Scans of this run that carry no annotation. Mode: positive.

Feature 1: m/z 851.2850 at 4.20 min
strong (>30%): 213.102 238.096 466.141
medium (5-30%): 158.830 214.103 239.098 467.143
weak (<5%): 107.997 119.070 137.970 142.951 186.109 196.810 198.797 266.144 428.176 464.142 550.090 564.944 653.888 655.971 809.036

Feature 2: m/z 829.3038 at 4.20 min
strong (>30%): 191.119 195.066 444.152
medium (5-30%): 163.123 185.095 188.086 188.126 192.119 196.068 205.087 213.106 233.073 241.804 279.980 283.993 378.101 386.150 386.156 387.148 445.177 488.111 524.078

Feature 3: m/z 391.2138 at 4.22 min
strong (>30%): 164.125 174.093
medium (5-30%): 120.080 121.085 122.091 130.064 131.071 138.065 143.073 144.077 146.097 147.099 159.071 163.124 165.056 172.094 188.116 189.119 205.082 206.078 207.077 208.077

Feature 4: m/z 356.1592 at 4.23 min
strong (>30%): 168.070 211.091 212.107 323.179
medium (5-30%): 182.900 322.879

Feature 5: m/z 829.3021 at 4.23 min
strong (>30%): 119.936 148.070 163.122 165.052 191.118 195.063 230.746 265.096 279.986 300.062 322.228 386.154 387.158 407.110 419.208 430.108 444.155 445.173 448.189 466.081 642.779 666.724

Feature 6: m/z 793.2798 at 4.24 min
strong (>30%): 185.107 210.101 246.019 408.134 409.140
medium (5-30%): 133.990 141.040 179.189 186.113 189.042 204.117 210.183 211.101 228.107 229.117 246.063 248.008 264.033 410.129 436.174 449.155 455.742

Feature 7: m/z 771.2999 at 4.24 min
strong (>30%): 163.123 205.081 386.151
medium (5-30%): 120.079 144.082 164.124 165.055 174.092 182.086 188.118 204.808 206.085 207.073 245.134 328.901 387.158 388.151 391.203
weak (<5%): 114.015 121.083 139.075 385.060

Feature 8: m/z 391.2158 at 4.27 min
strong (>30%): 153.150 159.071 174.087 175.092
medium (5-30%): 121.086 123.040 131.072 133.084 137.055 137.095 138.061 143.078 152.152 165.049 171.075 178.013 201.114 206.084 232.136 301.122 344.188 389.251

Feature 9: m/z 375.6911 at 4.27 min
strong (>30%): 159.068 174.058 174.094 184.909 226.096 248.900 295.088 298.981 306.137
medium (5-30%): 144.087 158.078 160.079 161.073 168.983 175.092 185.920 199.073 203.083 218.097 224.957 356.127 359.154

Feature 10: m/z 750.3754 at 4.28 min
strong (>30%): 174.094 198.083 232.904 348.172 388.195 750.365
medium (5-30%): 129.103 211.033 238.093 275.135 341.325 387.188 501.175 522.794 544.220 551.960 557.613 561.200 576.724 577.326 661.591 686.970

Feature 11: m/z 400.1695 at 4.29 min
strong (>30%): 104.036 120.087 121.063 130.072 132.080 136.053 163.123 164.128 179.071 188.120 205.080 206.084
medium (5-30%): 119.079 123.067 144.082 151.076 163.907 174.097 180.072 189.127 216.038 222.920

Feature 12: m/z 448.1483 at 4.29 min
strong (>30%): 134.925 142.038 182.077 225.118 250.116 303.881
medium (5-30%): 116.006 143.047 144.039 160.979 165.055 182.113 183.065 184.071 195.066 196.065 226.111 228.118 234.078 251.113 253.122 284.877

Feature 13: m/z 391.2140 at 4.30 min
strong (>30%): 115.850 120.076 121.099 122.062 130.066 131.072 135.003 143.066 143.083 149.018 159.077 161.113 163.080 174.068 174.093 188.070 189.097 237.976 304.898 306.977 347.178 362.155

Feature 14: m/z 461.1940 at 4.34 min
strong (>30%): 122.033 130.998 205.082 209.000 209.086 229.101 252.110 266.128 316.942 333.138 372.841 403.235 461.188
medium (5-30%): 174.055 174.081 323.219

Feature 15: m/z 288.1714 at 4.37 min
strong (>30%): 105.060 117.057 118.064 130.061 132.048 133.048 133.086 134.943 146.061 146.100 148.077 156.080 158.058 158.077 160.077 161.085 174.090 192.122 217.094 231.094 270.163 288.174

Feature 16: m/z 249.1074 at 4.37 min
strong (>30%): 100.079 109.048 115.039 132.041 134.066 141.047 142.050 146.052 147.054 148.077 162.062 172.076 173.066 175.080 183.070 222.088 231.099 233.089 241.078 245.031 245.173 247.074

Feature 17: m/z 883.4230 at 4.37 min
strong (>30%): 461.195 462.197
medium (5-30%): 129.995 238.932 263.266 267.201 269.130 286.154 338.964 383.200 398.187 445.221 446.218 463.205 464.206 479.188 507.203 538.150 549.708 647.709 679.110 718.428

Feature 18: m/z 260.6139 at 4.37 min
strong (>30%): 110.960 128.062 133.049 134.054 137.986 139.057 163.041 171.095 182.070 185.987 187.077 189.102 190.015 196.994 198.938 201.060 218.991 222.053 231.963 234.126 247.076 250.028

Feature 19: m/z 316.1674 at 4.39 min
strong (>30%): 160.076 189.102 217.097 235.106
medium (5-30%): 117.058 119.906 131.076 132.043 133.052 146.066 147.100 148.075 158.065 159.069 161.082 172.079 174.096 188.071 191.114 218.104 247.073 291.234

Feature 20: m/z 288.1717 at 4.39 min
strong (>30%): 146.061 160.075 174.089 189.097 217.096
medium (5-30%): 113.990 115.054 117.059 127.055 130.081 132.046 143.075 144.082 146.100 148.079 159.058 161.083 186.028 188.078 195.990 197.999 231.094

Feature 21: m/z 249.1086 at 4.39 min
strong (>30%): 108.086 115.040 118.960 133.053 142.051 146.059 150.043 157.092 160.072 164.062 172.073 182.099 189.107 191.083 214.039 214.112 215.075 222.068 233.089 241.074 242.085 247.079

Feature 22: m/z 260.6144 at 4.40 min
strong (>30%): 104.048 107.077 118.066 124.040 131.100 133.045 142.054 146.061 162.813 178.061 182.074 184.079 186.024 189.102 189.996 205.074 217.100 229.074 240.084 241.099 247.085 249.107

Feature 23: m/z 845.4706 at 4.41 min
strong (>30%): 288.172 316.167
medium (5-30%): 217.099 289.174 317.171 423.242
weak (<5%): 148.904 162.950 191.118 192.115 218.107 235.110 290.181 291.182 318.175 397.069 424.242 424.282 425.242 445.226 446.223 496.154

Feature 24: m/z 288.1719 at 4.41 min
strong (>30%): 105.074 129.074 130.060 133.053 142.051 145.073 146.061 148.079 156.086 158.056 158.094 159.084 161.078 162.090 169.820 174.091 175.086 175.107 189.108 217.096 218.104 283.066

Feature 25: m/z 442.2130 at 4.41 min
strong (>30%): 213.101
medium (5-30%): 115.082 148.080 150.996 185.084 191.122 195.072 214.051 214.102 217.098 231.111 242.809 246.161 252.218 255.106 307.139 310.157 326.146 344.824 347.672 384.382 442.211

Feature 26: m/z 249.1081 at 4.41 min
strong (>30%): 115.033 128.111 162.024 174.103 188.046 190.065 196.025 204.039 212.084 214.059 240.103 242.084 242.115
medium (5-30%): 108.039 123.010 124.040 178.984 184.025 198.066 205.071 234.029 241.001

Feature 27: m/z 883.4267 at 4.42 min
strong (>30%): 461.198 462.192
medium (5-30%): 229.072 229.126 284.088 312.247 349.794 369.112 418.127 420.115 445.112 445.222 446.242 461.972 463.203 464.182 478.993 492.110 507.240 509.215 781.193 825.224

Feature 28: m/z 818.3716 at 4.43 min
strong (>30%): 445.221
medium (5-30%): 191.126 213.100 256.118 309.721 397.157 401.109 406.247 441.784 442.236 444.159 445.019 445.364 446.225 447.196 447.225 495.764 546.541 553.093 563.448 732.238 745.074

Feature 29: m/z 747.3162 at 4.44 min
strong (>30%): 374.163 375.165
medium (5-30%): 128.071 130.087 170.084 171.085 217.084 245.080 356.153
weak (<5%): 112.079 131.094 142.099 156.066 174.100 204.074 228.082 242.127 280.120 342.043 376.172 430.117 445.225

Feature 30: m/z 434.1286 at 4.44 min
strong (>30%): 120.079 163.122 205.081 213.031
medium (5-30%): 119.055 128.076 130.066 133.045 135.043 146.096 147.100 154.061 156.071 157.005 157.050 164.126 186.061 202.036 206.078 230.068 275.030 340.073

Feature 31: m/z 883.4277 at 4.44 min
strong (>30%): 198.125 418.128 461.194 462.194
medium (5-30%): 133.981 140.955 332.133 333.121 389.169 419.129 446.238 460.515 481.903 509.125 516.137 520.232 548.082 669.097 671.608 687.635 785.237 813.255

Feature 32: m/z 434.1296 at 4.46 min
strong (>30%): 120.082 131.071 157.041 163.122 164.126 170.016 205.081 206.078 213.031 215.027
medium (5-30%): 118.065 122.075 123.080 130.061 135.012 140.002 141.009 210.149 212.931 242.118 253.072 393.216

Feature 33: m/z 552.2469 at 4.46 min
strong (>30%): 147.059 174.060 217.098 266.087 288.169 289.169
medium (5-30%): 133.983 148.060 163.120 169.094 173.072 175.052 179.048 184.036 192.059 193.048 194.150 203.052 219.112 260.170 276.048 361.194

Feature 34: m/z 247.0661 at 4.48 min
strong (>30%): 242.083
medium (5-30%): 100.076 128.107 136.009 214.064 215.070 241.077 243.089
weak (<5%): 102.092 110.975 140.047 143.049 158.046 166.017 168.060 176.051 181.201 189.075 191.071 210.129 219.038 244.108

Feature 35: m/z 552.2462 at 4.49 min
strong (>30%): 147.055 163.118 174.054 189.101 191.112 192.120 217.095 260.174 288.168
medium (5-30%): 97.919 133.040 136.064 143.085 146.059 148.066 161.036 161.963 174.092 175.057 175.103 179.056 316.170

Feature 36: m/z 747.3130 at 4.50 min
strong (>30%): 374.160
medium (5-30%): 128.070 142.086 170.082 217.084 245.083 375.161
weak (<5%): 112.077 129.074 130.087 152.931 153.808 171.090 174.094 181.796 189.089 202.075 218.088 246.084 328.158 356.152 376.170

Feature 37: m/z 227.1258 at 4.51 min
strong (>30%): 110.973 115.054 124.993 128.105 142.087 143.090 147.076 156.977 157.124 159.076 161.116 162.021 162.067 165.111 168.040 170.011 175.081 176.080 183.027 201.018 214.062 215.071

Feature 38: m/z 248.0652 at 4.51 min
strong (>30%): 242.085
medium (5-30%): 100.076 128.109 241.078 243.087
weak (<5%): 102.093 126.089 129.070 129.110 137.990 145.132 146.130 168.970 184.035 189.061 189.097 192.921 205.092 214.065 215.066 233.080 244.091

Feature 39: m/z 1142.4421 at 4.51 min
strong (>30%): 396.142
medium (5-30%): 239.831 261.110 264.268 267.113 269.986 288.164 374.164 397.148 398.162 399.993 414.143 430.110 431.130 530.110 562.077 628.141 738.123 769.290 808.279 859.043 894.066

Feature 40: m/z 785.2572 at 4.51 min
strong (>30%): 412.106 430.109 431.133
medium (5-30%): 157.813 160.008 251.021 258.057 318.723 329.125 374.169 396.154 413.256 415.704 418.128 429.962 445.228 475.080 498.083 626.137 671.152 697.506 785.254

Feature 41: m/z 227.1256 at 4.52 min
strong (>30%): 102.085 110.074 118.067 127.959 128.107 128.990 138.961 160.099 172.907 176.083 180.112 186.028 186.928 187.012 191.073 197.090 201.027 202.052 214.064 216.071
medium (5-30%): 100.077 199.764

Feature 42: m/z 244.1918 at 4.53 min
strong (>30%): 242.086
medium (5-30%): 100.076 128.108 241.077
weak (<5%): 101.877 102.096 121.040 126.871 129.107 145.134 154.949 172.988 176.078 181.163 198.203 213.265 214.068 215.070 224.916 239.056 240.066 242.171

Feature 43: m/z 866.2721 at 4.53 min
strong (>30%): 406.059 407.063 408.059 493.126 495.124
medium (5-30%): 100.074 117.057 120.050 221.920 243.138 311.179 367.005 369.996 378.026 399.189 406.107 407.467 409.053 423.004 494.125 495.188 496.130

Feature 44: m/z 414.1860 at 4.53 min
strong (>30%): 105.068 122.073 137.106 145.085 150.072 152.983 163.121 174.096 187.089 188.113 189.026 190.087 192.018 193.087 194.089 245.075 262.118 288.892 307.050 314.312 326.128 412.105

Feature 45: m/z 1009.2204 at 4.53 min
strong (>30%): 515.105 517.102
medium (5-30%): 290.922 412.266 417.996 496.402 515.479 516.103 518.102 607.553
weak (<5%): 170.064 173.861 174.045 213.103 352.830 395.931 414.411 430.358 514.897 599.807 648.977 662.094

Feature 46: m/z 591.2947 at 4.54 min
strong (>30%): 131.075 147.056 179.047 185.079 188.071 276.131 277.140 288.170 394.242
medium (5-30%): 135.063 161.038 197.088 205.097 229.099 248.075 297.981 353.384 377.166 390.080 391.213 522.982 588.368

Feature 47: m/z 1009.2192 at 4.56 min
strong (>30%): 515.105 516.109 517.104
medium (5-30%): 420.409 444.356 518.105 519.115 994.152
weak (<5%): 160.208 243.939 283.917 305.987 316.100 360.396 446.528 447.104 490.266 514.257 515.020 516.960 556.127 725.247

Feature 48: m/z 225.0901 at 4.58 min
strong (>30%): 98.958 100.076 101.074 105.050 120.902 121.038 128.110 142.983 145.135 171.080 184.109 187.056 197.040 210.112 214.060 215.079 223.054
medium (5-30%): 113.141 187.132 216.812

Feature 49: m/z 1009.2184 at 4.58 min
strong (>30%): 515.107 516.108 517.106
medium (5-30%): 518.106
weak (<5%): 249.730 376.424 383.302 411.394 418.664 421.654 432.140 441.495 445.510 449.409 459.409 486.892 494.121 502.023 504.094 519.105 535.112 761.454

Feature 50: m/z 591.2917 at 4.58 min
strong (>30%): 100.870 130.070 147.055 148.056 161.025 174.094 179.045 188.074 188.097 189.110 205.097 205.122 214.104 217.099 238.081 255.131 276.120 388.176 398.947 421.127 442.424 474.014

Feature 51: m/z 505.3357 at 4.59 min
strong (>30%): 505.332
medium (5-30%): 102.058 186.099 205.085 239.163 243.051 244.045 268.994 286.246 290.080 295.126 307.054 330.372 336.128 342.024 374.146 399.138 406.051 426.137 429.278 431.193 444.139

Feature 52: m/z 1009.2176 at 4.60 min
strong (>30%): 515.105 517.105
medium (5-30%): 516.109 518.110
weak (<5%): 174.047 253.047 273.231 310.123 335.117 340.737 384.202 388.168 398.720 410.162 432.154 433.179 511.323 515.361 519.108 567.100 624.217 767.392

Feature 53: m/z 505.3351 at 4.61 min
strong (>30%): 505.334
medium (5-30%): 151.076 174.095 215.071 215.121 226.042 247.076 313.187 397.942 426.112 429.287 459.127 498.497
weak (<5%): 114.055 123.076 175.105 221.162 245.088 258.842 300.943 402.154 428.346

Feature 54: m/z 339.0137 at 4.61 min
strong (>30%): 144.010 145.133 148.094 242.079 248.066 257.201 310.046
medium (5-30%): 128.107 129.112 162.970 166.067 190.117 215.065 265.104 323.009
weak (<5%): 222.133

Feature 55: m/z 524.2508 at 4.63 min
strong (>30%): 147.058 163.123 174.054 195.091 217.100 288.178
medium (5-30%): 108.064 113.947 122.840 133.040 133.114 146.061 164.127 175.057 190.100 241.075 245.172 289.169 293.027 315.106 434.115 490.105

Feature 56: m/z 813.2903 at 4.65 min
strong (>30%): 410.154 426.126 444.136 620.694
medium (5-30%): 114.969 164.792 169.042 182.048 228.060 254.105 288.181 341.215 411.176 419.156 420.131 426.219 427.242 432.134 463.110 467.106 471.007 540.388

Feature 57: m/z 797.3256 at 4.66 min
strong (>30%): 410.160
medium (5-30%): 388.176 411.164 412.161 426.119 444.133
weak (<5%): 174.093 194.077 203.117 228.042 228.277 231.839 232.106 253.083 261.165 283.840 335.143 428.159 432.134 445.142 700.870 797.324

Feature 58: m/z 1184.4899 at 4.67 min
strong (>30%): 410.160 411.157
medium (5-30%): 221.034 239.077 267.315 309.125 352.285 412.169 432.141 433.133 444.125 517.108 574.089 650.362 706.149 797.313 835.279 870.956 893.657 952.183 959.240 982.059

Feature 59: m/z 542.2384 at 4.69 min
strong (>30%): 227.080 356.158 542.237
medium (5-30%): 147.056 174.091 182.059 188.074 210.054 213.098 217.099 226.098 228.083 257.092 258.097 288.175 310.154 311.156 338.147 342.112 352.125 357.164 358.152

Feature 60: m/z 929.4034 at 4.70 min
strong (>30%): 227.077 356.163 542.238 543.239
medium (5-30%): 108.968 200.127 210.054 228.082 255.818 310.157 338.150 357.173 375.105 519.106 535.071 543.525 560.253 564.211 571.126 580.166 586.096 788.055

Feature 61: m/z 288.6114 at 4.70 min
strong (>30%): 130.066 147.054 164.956 177.958
medium (5-30%): 115.052 119.060 129.051 131.069 142.065 161.070 166.067 179.051 183.998 197.026 204.960 217.992 231.046 245.075 248.988 261.046 270.033 272.051

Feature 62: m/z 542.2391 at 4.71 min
strong (>30%): 227.081 356.160 542.240
medium (5-30%): 147.056 163.123 181.075 182.058 210.054 213.100 228.085 257.091 288.171 310.155 311.157 338.151 342.114 352.128 353.128 357.163 515.213
weak (<5%): 324.102 360.121

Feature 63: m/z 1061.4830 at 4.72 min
strong (>30%): 227.080 542.238 543.242
medium (5-30%): 228.080 310.151 356.158 544.246
weak (<5%): 182.063 210.057 213.104 257.092 289.174 290.173 338.152 352.128 353.123 357.159 539.226 539.729 542.147 542.369 545.256

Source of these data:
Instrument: maXis
Study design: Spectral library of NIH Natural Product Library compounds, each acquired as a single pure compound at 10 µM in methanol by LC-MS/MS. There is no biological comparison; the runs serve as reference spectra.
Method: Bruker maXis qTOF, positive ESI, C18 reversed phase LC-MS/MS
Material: natural product library compound MLS001141300
Run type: standard
Study: NIH Natural Products Library
